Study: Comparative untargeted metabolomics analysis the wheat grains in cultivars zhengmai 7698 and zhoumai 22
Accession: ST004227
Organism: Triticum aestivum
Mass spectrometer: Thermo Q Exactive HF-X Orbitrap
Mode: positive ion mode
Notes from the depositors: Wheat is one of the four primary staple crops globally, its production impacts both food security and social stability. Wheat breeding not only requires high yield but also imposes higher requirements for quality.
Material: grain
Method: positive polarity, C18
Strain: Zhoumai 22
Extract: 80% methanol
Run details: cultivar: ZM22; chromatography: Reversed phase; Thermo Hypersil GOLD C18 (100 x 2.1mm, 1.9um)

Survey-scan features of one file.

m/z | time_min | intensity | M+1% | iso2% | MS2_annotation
293.284 | 10.71 | 2.0e8 | 23 | 3 |
641.595 | 10.71 | 1.4e8 | 43 | 10 |
275.273 | 10.71 | 7.2e7 | 20 | 3 | C20H35+
400.280 | 10.72 | 3.9e7 | 26 | - |
332.292 | 10.73 | 5.9e9 | 23 | 3 |
394.263 | 10.73 | 3.8e7 | 26 | - |
425.323 | 10.78 | 4.3e7 | 26 | - |
780.553 | 10.82 | 1.3e8 | 47 | - | PC 36:5, C44H78NO8P [M+H]+
575.503 | 10.82 | 7.2e7 | - | - | C37H68O5 [M+H-H2O]+
857.514 | 10.82 | 6.7e7 | 48 | - | C43H79O13P [M+Na]+
802.535 | 10.82 | 5.4e7 | - | - | C44H78NNaO8P+
879.496 | 10.82 | 4.7e7 | 48 | - |
647.363 | 10.82 | 3.7e7 | 41 | 11 |
619.528 | 10.82 | 3.2e7 | 42 | - |
435.287 | 10.85 | 5.7e7 | 30 | 5 |
313.274 | 10.85 | 4.2e7 | 22 | - |
615.495 | 10.86 | 1.2e9 | 41 | 9 |
337.273 | 10.86 | 3.7e7 | 23 | - | C21H37O3+
803.567 | 10.90 | 5.7e7 | 51 | - |
449.339 | 10.90 | 4.5e7 | 33 | - |
671.485 | 10.92 | 3.3e7 | 44 | 10 |
1277.942 | 10.94 | 5.3e7 | 81 | - |
463.318 | 10.95 | 6.1e7 | 31 | 5 |
405.372 | 10.95 | 3.1e7 | 31 | - | C27H49O2+
663.453 | 10.98 | 4.5e8 | 45 | 11 |
607.391 | 10.98 | 4.6e7 | 41 | 9 | C38H56O4P+
685.435 | 10.99 | 1.2e9 | 47 | 11 |
1347.882 | 11.00 | 1.7e8 | 92 | 43 |
701.409 | 11.00 | 4.8e7 | 47 | 18 |
740.522 | 11.01 | 1.1e8 | 49 | 12 | PE 36:4, C41H74NO8P [M+H]+
762.504 | 11.01 | 6.7e7 | 48 | - | C41H74NNaO8P+
599.503 | 11.01 | 6.5e7 | 42 | - |
447.287 | 11.02 | 3.9e7 | 34 | - |
1301.942 | 11.05 | 4.5e7 | 92 | 47 |
939.601 | 11.07 | 2.8e8 | 55 | 17 |
226.951 | 11.07 | 9.2e7 | - | - |
351.287 | 11.07 | 3.3e7 | 22 | - |
979.596 | 11.07 | 3.2e7 | 55 | 18 |
736.533 | 11.12 | 3.9e7 | 46 | 13 |
618.515 | 11.16 | 6.1e7 | - | - |
